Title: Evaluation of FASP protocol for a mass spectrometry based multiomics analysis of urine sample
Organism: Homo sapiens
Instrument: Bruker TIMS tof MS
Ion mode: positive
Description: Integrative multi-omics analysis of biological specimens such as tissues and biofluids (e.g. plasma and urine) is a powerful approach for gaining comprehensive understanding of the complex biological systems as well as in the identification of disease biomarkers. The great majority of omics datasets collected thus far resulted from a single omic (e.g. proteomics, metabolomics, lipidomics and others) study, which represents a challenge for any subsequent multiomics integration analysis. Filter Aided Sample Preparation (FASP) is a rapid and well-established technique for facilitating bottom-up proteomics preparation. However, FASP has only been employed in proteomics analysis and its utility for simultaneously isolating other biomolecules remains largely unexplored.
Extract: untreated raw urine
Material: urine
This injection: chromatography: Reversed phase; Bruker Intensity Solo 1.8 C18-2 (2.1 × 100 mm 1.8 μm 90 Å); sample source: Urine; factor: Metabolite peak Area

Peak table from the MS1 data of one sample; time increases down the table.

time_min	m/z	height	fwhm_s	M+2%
7.85	350.155	6.2e3	5	44
7.85	358.217	3.0e3	6	-
7.85	429.168	1.9e3	11	-
7.86	251.124	2.9e3	7	-
7.86	299.124	2.4e3	7	-
7.87	626.199	4.0e3	6	-
7.87	318.223	3.9e3	9	-
7.87	473.192	3.6e3	7	-
7.87	376.181	3.5e3	9	-
7.87	427.152	2.6e3	12	-
7.87	293.134	2.2e3	9	-
7.87	183.099	2.2e3	16	-
7.87	201.109	1.9e3	13	-
7.87	248.088	1.9e3	8	-
7.87	257.077	1.8e3	8	-
7.87	346.253	1.8e3	9	-
7.87	467.146	1.7e3	5	-
7.87	449.225	8.1e3	5	-
7.87	494.195	3.5e3	6	-
7.87	329.155	3.3e3	6	-
7.87	311.192	2.5e3	6	-
7.87	221.150	1.9e3	7	-
7.87	239.161	1.8e3	8	-
7.88	83.084	7.6e3	8	-
7.88	55.053	7.2e3	8	-
7.88	509.231	3.9e3	8	-
7.88	208.092	3.8e3	7	-
7.88	311.144	3.3e3	7	-
7.88	193.120	2.2e3	5	-
7.88	76.038	2.2e3	9	-
7.88	239.086	1.9e3	6	-
7.88	259.140	1.9e3	7	-
7.89	387.157	3.4e3	7	-
7.89	399.120	2.9e3	15	-
7.90	306.165	3.9e3	5	-
7.90	202.141	2.8e3	6	-
7.90	177.088	2.0e3	6	-
7.90	491.220	1.8e3	6	-
7.90	247.094	1.7e3	2	-
7.91	315.190	2.8e3	7	-
